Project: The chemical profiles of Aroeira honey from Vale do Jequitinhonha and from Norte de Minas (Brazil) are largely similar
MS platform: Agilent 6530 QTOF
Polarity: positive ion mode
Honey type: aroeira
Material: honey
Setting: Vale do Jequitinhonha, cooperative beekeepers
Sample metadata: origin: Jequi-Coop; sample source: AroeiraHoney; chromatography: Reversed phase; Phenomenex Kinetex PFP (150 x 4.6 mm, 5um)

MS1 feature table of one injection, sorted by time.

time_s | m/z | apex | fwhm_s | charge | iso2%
523 | 441.802 | 1.2e3 | 28 | - | -
523 | 365.103 | 1.1e3 | 8 | - | -
523 | 139.076 | 9.9e2 | 7 | - | -
523 | 287.105 | 1.6e3 | 6 | - | -
523 | 158.062 | 1.3e3 | 11 | - | -
523 | 349.141 | 1.1e3 | 7 | - | -
524 | 211.087 | 3.6e3 | 4 | - | -
524 | 204.055 | 9.6e2 | 3 | - | -
525 | 271.109 | 3.1e3 | 3 | - | -
525 | 149.059 | 1.7e3 | 15 | - | -
525 | 244.940 | 1.2e3 | 6 | - | -
525 | 129.105 | 9.9e2 | 6 | - | -
525 | 186.148 | 1.4e3 | 10 | - | -
525 | 255.271 | 1.1e3 | 8 | - | -
525 | 345.043 | 1.1e3 | 11 | - | -
525 | 162.111 | 1.1e3 | 14 | - | -
525 | 109.076 | 9.7e2 | 10 | - | -
526 | 319.131 | 1.6e3 | 9 | - | -
526 | 116.932 | 1.3e3 | 8 | - | -
526 | 217.108 | 9.9e2 | 6 | - | -
526 | 155.154 | 3.3e3 | 10 | - | -
526 | 244.943 | 2.0e3 | 65 | - | -
526 | 112.956 | 1.6e3 | 98 | - | -
526 | 138.964 | 1.1e3 | 33 | - | -
526 | 223.096 | 9.7e2 | 25 | - | -
527 | 499.143 | 2.1e3 | 6 | - | -
527 | 246.150 | 1.5e3 | 6 | - | -
527 | 111.090 | 1.1e3 | 4 | - | -
527 | 266.130 | 1.6e3 | 4 | - | -
527 | 376.102 | 1.4e3 | 5 | - | -
527 | 161.061 | 1.3e3 | 8 | - | -
528 | 123.117 | 1.5e3 | 9 | - | -
528 | 109.029 | 9.4e2 | 16 | - | -
529 | 151.112 | 1.3e3 | 6 | - | -
529 | 236.149 | 1.1e3 | 8 | - | -
529 | 132.102 | 9.6e2 | 13 | - | -
530 | 209.115 | 2.0e3 | 6 | - | -
530 | 259.112 | 1.6e3 | 6 | - | -
530 | 376.197 | 9.5e2 | 4 | - | -
530 | 465.182 | 9.4e2 | 4 | - | -
530 | 169.122 | 1.9e3 | 4 | - | -
530 | 297.241 | 1.8e3 | 69 | - | -
530 | 245.075 | 1.2e3 | 4 | - | -
531 | 345.044 | 1.4e3 | 6 | - | -
531 | 254.951 | 2.9e3 | 6 | - | -
531 | 329.172 | 2.4e3 | 11 | - | -
531 | 193.018 | 1.7e3 | 5 | - | -
531 | 401.078 | 1.6e3 | 5 | - | -
531 | 313.126 | 1.2e3 | 8 | - | -
531 | 257.132 | 1.1e3 | 11 | - | -
531 | 387.149 | 1.0e3 | 5 | - | -
531 | 136.112 | 9.8e2 | 12 | - | -
531 | 411.162 | 9.3e2 | 3 | - | -
532 | 118.981 | 3.9e3 | 6 | - | -
532 | 236.985 | 3.8e3 | 5 | - | -
532 | 136.077 | 3.7e3 | 5 | - | -
532 | 425.053 | 3.6e3 | 5 | 1 | -
532 | 135.044 | 3.4e3 | 6 | - | -
532 | 253.029 | 2.5e3 | 6 | - | -
532 | 629.092 | 2.4e3 | 3 | - | -
532 | 393.297 | 2.0e3 | 9 | - | -
532 | 105.042 | 1.8e3 | 4 | - | -
532 | 331.134 | 1.7e3 | 9 | - | -
532 | 321.096 | 1.6e3 | 6 | - | -
532 | 805.131 | 1.5e3 | 3 | - | -
532 | 189.039 | 1.4e3 | 5 | - | -
532 | 243.114 | 1.4e3 | 5 | - | -
532 | 360.105 | 1.4e3 | 7 | - | -
532 | 355.101 | 1.2e3 | 4 | - | -
532 | 237.988 | 1.1e3 | 4 | - | -
532 | 143.046 | 9.4e2 | 6 | - | -
532 | 607.109 | 3.3e3 | 4 | 1 | -
532 | 401.033 | 3.2e3 | 3 | 1 | -
532 | 369.082 | 3.2e3 | 4 | 1 | 32
532 | 403.069 | 3.1e3 | 7 | 1 | -
532 | 264.982 | 3.0e3 | 5 | - | -
532 | 156.033 | 2.8e3 | 3 | - | -
532 | 373.184 | 2.8e3 | 6 | - | -
532 | 449.077 | 2.2e3 | 4 | - | -
532 | 147.984 | 2.2e3 | 6 | - | -
532 | 225.036 | 2.2e3 | 5 | - | -
532 | 223.002 | 2.2e3 | 6 | - | -
532 | 623.074 | 1.6e3 | 3 | - | -
532 | 351.102 | 1.3e3 | 4 | - | -
532 | 538.140 | 1.2e3 | 3 | - | -
532 | 483.029 | 1.2e3 | 5 | - | -
532 | 357.117 | 1.2e3 | 4 | - | -
532 | 256.948 | 1.2e3 | 5 | - | -
532 | 827.114 | 1.1e3 | 3 | - | -
532 | 379.280 | 9.5e2 | 8 | - | -
533 | 403.073 | 3.4e3 | 5 | 1 | -
533 | 205.028 | 3.3e3 | 3 | - | -
533 | 315.156 | 2.2e3 | 6 | - | -
533 | 431.069 | 2.1e3 | 5 | - | -
533 | 162.041 | 2.0e3 | 3 | - | -
533 | 501.047 | 1.6e3 | 3 | - | -
533 | 207.031 | 1.5e3 | 12 | - | -
533 | 345.149 | 1.4e3 | 9 | - | -
533 | 583.133 | 1.4e3 | 5 | - | -
533 | 210.960 | 1.4e3 | 6 | - | -
533 | 414.271 | 1.4e3 | 11 | - | -
533 | 192.994 | 1.3e3 | 4 | - | -
533 | 210.984 | 1.3e3 | 3 | - | -
533 | 303.011 | 1.2e3 | 7 | - | -
533 | 107.049 | 1.1e3 | 9 | - | -
533 | 161.058 | 1.1e3 | 7 | - | -
533 | 329.111 | 1.1e3 | 9 | - | -
533 | 108.056 | 1.0e3 | 9 | - | -
533 | 290.156 | 1.0e3 | 5 | - | -
533 | 148.992 | 1.0e3 | 6 | - | -
533 | 347.121 | 2.4e3 | 9 | - | -
533 | 499.146 | 2.3e3 | 4 | - | -
533 | 240.975 | 1.2e3 | 8 | - | -
533 | 176.040 | 1.0e3 | 4 | - | -
533 | 206.038 | 9.9e2 | 4 | - | -
533 | 343.135 | 9.8e2 | 8 | - | -
533 | 294.031 | 9.4e2 | 4 | - | -
534 | 287.110 | 1.7e3 | 17 | - | -
534 | 119.050 | 1.4e3 | 5 | - | -
534 | 224.999 | 1.2e3 | 5 | - | -
534 | 313.176 | 1.0e3 | 14 | - | -
534 | 111.010 | 1.0e3 | 5 | - | -
534 | 943.990 | 9.6e2 | 21 | - | -
534 | 238.980 | 2.6e3 | 8 | - | -
534 | 175.121 | 2.1e3 | 3 | - | -
534 | 143.072 | 2.0e3 | 5 | - | -
534 | 225.110 | 1.6e3 | 9 | - | -
534 | 278.974 | 9.3e2 | 6 | - | -
535 | 261.129 | 1.6e3 | 7 | - | -
535 | 195.092 | 1.5e3 | 4 | - | -
535 | 399.128 | 1.2e3 | 7 | - | -
535 | 116.070 | 1.1e3 | 21 | - | -
535 | 145.121 | 9.4e2 | 7 | - | -
535 | 131.073 | 9.2e2 | 4 | - | -
535 | 117.069 | 2.2e3 | 6 | - | -
535 | 115.055 | 1.2e3 | 5 | - | -
536 | 267.121 | 2.0e3 | 5 | - | -
536 | 347.084 | 1.6e3 | 31 | - | -
536 | 359.132 | 1.1e3 | 13 | - | -
536 | 233.139 | 9.5e2 | 6 | - | -
536 | 130.066 | 3.7e3 | 5 | - | -
537 | 133.066 | 1.4e3 | 7 | - | -
537 | 299.103 | 3.7e3 | 4 | - | -
537 | 116.976 | 2.2e3 | 55 | - | -
537 | 111.091 | 9.3e2 | 17 | - | -
538 | 151.077 | 1.3e3 | 4 | - | -
538 | 365.158 | 1.3e3 | 4 | - | -
538 | 305.153 | 1.3e3 | 4 | - | -
538 | 327.201 | 2.9e3 | 5 | - | -
538 | 118.065 | 2.6e3 | 5 | - | -
538 | 120.081 | 2.6e3 | 5 | - | -
538 | 234.149 | 1.1e3 | 6 | - | -
539 | 105.034 | 1.4e3 | 4 | - | -
539 | 285.166 | 1.3e3 | 4 | - | -
539 | 135.117 | 3.5e3 | 4 | - | -
539 | 128.049 | 2.0e3 | 3 | - | -
539 | 351.134 | 1.9e3 | 5 | - | -
539 | 200.164 | 1.7e3 | 8 | - | -
539 | 264.123 | 1.3e3 | 6 | - | -
539 | 325.074 | 1.2e3 | 5 | - | -
539 | 480.253 | 1.2e3 | 5 | - | -
539 | 104.050 | 1.1e3 | 5 | - | -
540 | 153.128 | 3.5e3 | 3 | - | -
540 | 117.058 | 2.0e3 | 5 | - | -
540 | 257.126 | 1.5e3 | 7 | - | -
540 | 105.046 | 1.1e3 | 5 | - | -
540 | 209.085 | 9.8e2 | 5 | - | -
540 | 195.156 | 2.3e3 | 4 | - | -
540 | 136.116 | 1.5e3 | 4 | - | -
540 | 271.063 | 1.3e3 | 3 | - | -
541 | 218.118 | 3.7e3 | 6 | - | -
541 | 287.114 | 1.8e3 | 6 | - | -
541 | 126.948 | 9.5e2 | 16 | - | -
541 | 239.127 | 1.9e3 | 4 | - | -
541 | 221.117 | 1.6e3 | 6 | - | -
541 | 105.070 | 1.2e3 | 7 | - | -
542 | 303.105 | 2.0e3 | 6 | - | -
542 | 135.080 | 1.1e3 | 4 | - | -
542 | 259.117 | 9.7e2 | 4 | - | -
542 | 271.086 | 9.3e2 | 6 | - | -
542 | 209.116 | 3.7e3 | 4 | - | -
542 | 245.136 | 2.7e3 | 8 | - | -
542 | 123.117 | 1.4e3 | 5 | - | -
542 | 179.071 | 1.1e3 | 8 | - | -
542 | 245.078 | 1.1e3 | 7 | - | -
542 | 281.138 | 1.1e3 | 3 | - | -
542 | 152.981 | 9.6e2 | 8 | - | -
542 | 321.100 | 9.4e2 | 5 | - | -
543 | 363.163 | 2.7e3 | 5 | - | -
543 | 305.157 | 1.3e3 | 7 | - | -
543 | 186.150 | 1.2e3 | 11 | - | -
543 | 158.061 | 1.0e3 | 3 | - | -
543 | 194.121 | 9.8e2 | 5 | - | -
543 | 285.158 | 2.4e3 | 3 | 1 | -
543 | 317.118 | 1.2e3 | 22 | - | -
544 | 263.139 | 1.4e3 | 5 | - | -
544 | 170.996 | 1.0e3 | 11 | - | -
545 | 276.160 | 2.9e3 | 4 | 1 | -
545 | 275.149 | 2.8e3 | 6 | - | -
545 | 149.058 | 1.7e3 | 4 | - | -
545 | 284.107 | 1.2e3 | 5 | - | -
546 | 285.124 | 3.6e3 | 5 | - | -
546 | 111.044 | 1.2e3 | 11 | - | -
546 | 127.074 | 9.3e2 | 13 | - | -
546 | 161.060 | 1.5e3 | 10 | - | -
547 | 267.120 | 1.7e3 | 4 | - | -
547 | 344.137 | 1.5e3 | 3 | - | -
547 | 167.107 | 1.3e3 | 4 | - | -
547 | 116.930 | 1.2e3 | 14 | - | -
547 | 128.144 | 1.0e3 | 22 | - | -
547 | 265.021 | 9.6e2 | 8 | - | -
547 | 149.096 | 9.5e2 | 13 | - | -
547 | 366.117 | 1.6e3 | 5 | - | -
547 | 199.028 | 9.8e2 | 19 | - | -
548 | 313.120 | 1.3e3 | 30 | - | -
548 | 455.154 | 3.1e3 | 4 | 1 | -
548 | 223.096 | 2.1e3 | 6 | - | -
548 | 377.138 | 1.5e3 | 5 | - | -
548 | 129.101 | 1.4e3 | 5 | - | -
548 | 279.159 | 1.1e3 | 11 | - | -
548 | 136.113 | 9.9e2 | 5 | - | -
549 | 215.126 | 1.9e3 | 7 | - | -
549 | 201.123 | 9.7e2 | 18 | - | -
549 | 343.136 | 9.7e2 | 11 | - | -
549 | 309.126 | 2.2e3 | 7 | - | -
549 | 377.143 | 1.3e3 | 6 | - | -
550 | 121.029 | 3.1e3 | 31 | - | -
550 | 176.987 | 1.4e3 | 5 | - | -
550 | 149.062 | 1.4e3 | 4 | - | -
550 | 186.149 | 1.4e3 | 21 | - | -
550 | 379.148 | 1.0e3 | 7 | - | -
550 | 154.976 | 9.4e2 | 7 | - | -
551 | 449.195 | 1.7e3 | 3 | - | -
551 | 267.064 | 1.6e3 | 9 | - | -
551 | 439.235 | 1.3e3 | 3 | - | -
551 | 281.045 | 1.2e3 | 5 | - | -
551 | 243.091 | 1.0e3 | 5 | - | -
551 | 194.157 | 9.7e2 | 4 | - | -
551 | 277.092 | 9.4e2 | 4 | - | -
551 | 255.091 | 3.6e3 | 4 | 1 | -
551 | 321.032 | 3.6e3 | 4 | - | -
551 | 181.106 | 2.9e3 | 4 | - | -
551 | 109.101 | 2.8e3 | 5 | - | -
551 | 478.233 | 2.4e3 | 4 | - | -
551 | 469.185 | 2.3e3 | 4 | - | -
551 | 111.081 | 2.2e3 | 5 | - | -
551 | 208.122 | 2.1e3 | 2 | - | -
551 | 172.102 | 2.0e3 | 4 | - | -
551 | 323.029 | 2.0e3 | 5 | - | -
551 | 191.076 | 2.0e3 | 3 | - | -
551 | 455.212 | 1.9e3 | 4 | - | -
551 | 111.012 | 1.7e3 | 5 | - | -
551 | 509.174 | 1.6e3 | 3 | - | -
551 | 321.096 | 1.6e3 | 7 | - | -
551 | 309.094 | 1.5e3 | 4 | - | -
551 | 245.070 | 1.4e3 | 5 | - | -
551 | 223.063 | 1.4e3 | 6 | - | -
551 | 563.113 | 1.4e3 | 2 | - | -
551 | 527.228 | 1.3e3 | 2 | - | -
551 | 399.257 | 1.2e3 | 4 | - | -
551 | 597.298 | 1.2e3 | 3 | - | -
551 | 431.203 | 1.2e3 | 4 | - | -
551 | 127.072 | 1.1e3 | 6 | - | -
551 | 105.044 | 1.1e3 | 4 | - | -
551 | 533.266 | 1.0e3 | 3 | - | -
551 | 277.096 | 9.6e2 | 6 | - | -
551 | 581.261 | 9.5e2 | 4 | - | -
552 | 279.046 | 3.0e3 | 4 | - | -
552 | 271.066 | 2.8e3 | 4 | - | -
552 | 239.114 | 2.8e3 | 4 | - | -
552 | 105.070 | 2.7e3 | 5 | - | -
552 | 541.225 | 2.6e3 | 4 | - | -
552 | 199.117 | 2.6e3 | 4 | - | -
552 | 387.167 | 2.5e3 | 5 | - | -
552 | 243.024 | 2.4e3 | 4 | - | -
552 | 383.298 | 2.2e3 | 4 | - | -
552 | 253.053 | 2.0e3 | 5 | - | -
552 | 415.238 | 1.9e3 | 3 | - | -
552 | 143.001 | 1.9e3 | 5 | - | -
552 | 289.124 | 1.8e3 | 13 | - | -
552 | 119.085 | 1.4e3 | 9 | - | -
552 | 237.080 | 1.3e3 | 4 | - | -
552 | 561.115 | 1.3e3 | 3 | - | -
552 | 541.109 | 1.2e3 | 4 | - | -
552 | 551.249 | 1.2e3 | 4 | - | -
552 | 194.117 | 1.1e3 | 13 | - | -
552 | 360.106 | 1.1e3 | 8 | - | -
552 | 125.030 | 1.0e3 | 3 | - | -
552 | 339.091 | 1.0e3 | 4 | - | -
553 | 225.061 | 1.0e3 | 6 | - | -
553 | 318.111 | 1.4e3 | 4 | - | -
553 | 353.119 | 9.4e2 | 5 | - | -
554 | 303.101 | 1.2e3 | 4 | - | -
554 | 382.145 | 1.1e3 | 12 | - | -
554 | 128.954 | 1.6e3 | 4 | - | -
554 | 333.150 | 1.5e3 | 5 | - | -
554 | 193.930 | 1.1e3 | 6 | - | -
554 | 164.038 | 1.1e3 | 4 | - | -
555 | 147.056 | 3.2e3 | 5 | - | -
555 | 276.161 | 2.1e3 | 4 | - | -
555 | 315.154 | 1.7e3 | 20 | - | -
555 | 167.106 | 1.5e3 | 7 | - | -
555 | 258.113 | 1.2e3 | 4 | - | -
555 | 201.128 | 1.1e3 | 5 | - | -
556 | 258.150 | 2.3e3 | 4 | - | -
556 | 287.110 | 1.5e3 | 5 | - | -
556 | 105.034 | 1.3e3 | 10 | - | -
556 | 216.125 | 1.2e3 | 10 | - | -
556 | 132.100 | 1.2e3 | 4 | - | -
556 | 365.108 | 9.9e2 | 5 | - | -
556 | 319.173 | 2.1e3 | 7 | - | -
556 | 287.104 | 2.0e3 | 6 | - | -
556 | 216.979 | 1.1e3 | 7 | - | -
556 | 309.124 | 1.0e3 | 8 | - | -
556 | 359.154 | 9.5e2 | 4 | - | -
557 | 144.067 | 2.2e3 | 3 | - | -
557 | 228.101 | 1.1e3 | 7 | - | -
557 | 121.098 | 1.0e3 | 11 | - | -
557 | 336.108 | 1.9e3 | 4 | - | -
557 | 411.166 | 1.5e3 | 5 | - | -
557 | 217.107 | 1.3e3 | 4 | - | -
557 | 140.955 | 9.6e2 | 4 | - | -
558 | 169.076 | 3.6e3 | 5 | - | -
558 | 271.087 | 2.1e3 | 5 | - | -
558 | 193.140 | 1.0e3 | 5 | - | -
558 | 273.186 | 1.0e3 | 10 | - | -
558 | 289.163 | 3.0e3 | 6 | - | -
558 | 265.025 | 1.3e3 | 5 | - | -
558 | 152.982 | 1.1e3 | 38 | - | -
558 | 513.157 | 1.1e3 | 11 | - | -
558 | 234.149 | 1.0e3 | 12 | - | -
559 | 144.103 | 9.8e2 | 9 | - | -
559 | 167.037 | 9.5e2 | 4 | - | -
559 | 161.060 | 1.5e3 | 10 | - | -
559 | 337.090 | 1.4e3 | 8 | - | -
559 | 317.113 | 1.1e3 | 5 | - | -
559 | 124.038 | 1.0e3 | 13 | - | -
560 | 347.086 | 1.5e3 | 10 | - | -
560 | 382.149 | 1.1e3 | 9 | - | -
560 | 201.122 | 9.8e2 | 5 | - | -
560 | 126.013 | 9.4e2 | 8 | - | -
560 | 275.141 | 1.1e3 | 4 | - | -
560 | 127.038 | 9.5e2 | 6 | - | -
560 | 261.047 | 9.3e2 | 6 | - | -
561 | 441.802 | 1.5e3 | 30 | - | -
561 | 216.127 | 1.3e3 | 7 | - | -
561 | 303.102 | 1.1e3 | 6 | - | -
561 | 207.031 | 1.1e3 | 21 | - | -
561 | 141.001 | 1.1e3 | 10 | - | -
561 | 389.177 | 1.4e3 | 5 | - | -
562 | 286.202 | 3.3e3 | 4 | - | -
562 | 109.074 | 1.4e3 | 5 | - | -
562 | 175.006 | 1.3e3 | 4 | - | -
562 | 160.075 | 9.6e2 | 5 | - | -
562 | 150.092 | 9.4e2 | 6 | - | -
562 | 177.995 | 1.3e3 | 4 | - | -
562 | 172.061 | 1.2e3 | 4 | - | -
562 | 439.159 | 1.0e3 | 5 | - | -
562 | 250.028 | 9.4e2 | 3 | - | -
563 | 265.003 | 3.9e3 | 4 | - | -
563 | 191.002 | 3.5e3 | 4 | - | -
563 | 251.015 | 2.7e3 | 5 | - | -
563 | 249.024 | 2.5e3 | 5 | - | -
563 | 399.043 | 2.3e3 | 5 | - | -
563 | 399.127 | 1.9e3 | 16 | - | -
563 | 421.019 | 1.8e3 | 3 | - | -
563 | 379.098 | 1.7e3 | 5 | - | -
563 | 147.983 | 1.7e3 | 4 | - | -
563 | 275.997 | 1.7e3 | 4 | - | -
563 | 385.052 | 1.7e3 | 4 | - | -
563 | 316.974 | 1.6e3 | 6 | - | -
563 | 244.047 | 1.6e3 | 3 | - | -
563 | 547.199 | 1.6e3 | 5 | - | -
563 | 204.011 | 1.6e3 | 5 | - | -
563 | 123.044 | 1.4e3 | 4 | - | -
563 | 305.157 | 1.2e3 | 25 | - | -
563 | 141.037 | 1.1e3 | 22 | - | -
563 | 375.159 | 1.0e3 | 6 | - | -
563 | 300.997 | 1.0e3 | 5 | - | -
563 | 403.155 | 9.7e2 | 7 | - | -
563 | 105.044 | 1.7e3 | 3 | - | -
563 | 267.065 | 1.6e3 | 2 | - | -
563 | 163.979 | 1.1e3 | 5 | - | -
563 | 276.955 | 1.0e3 | 6 | - | -
563 | 151.075 | 9.9e2 | 9 | - | -
563 | 317.156 | 9.6e2 | 6 | - | -
563 | 237.115 | 9.3e2 | 7 | - | -
564 | 153.029 | 2.0e3 | 4 | - | -
564 | 373.184 | 1.9e3 | 5 | - | -
564 | 343.136 | 1.8e3 | 6 | - | -
564 | 229.100 | 1.7e3 | 6 | - | -
564 | 111.044 | 1.6e3 | 5 | - | -
564 | 371.172 | 1.2e3 | 4 | - | -
564 | 382.117 | 1.0e3 | 5 | - | -
564 | 158.993 | 1.0e3 | 5 | - | -
564 | 315.155 | 2.3e3 | 10 | - | -
564 | 345.150 | 2.1e3 | 6 | - | -
564 | 388.255 | 1.8e3 | 5 | - | -
564 | 371.166 | 1.2e3 | 8 | - | -
564 | 111.087 | 1.0e3 | 8 | - | -
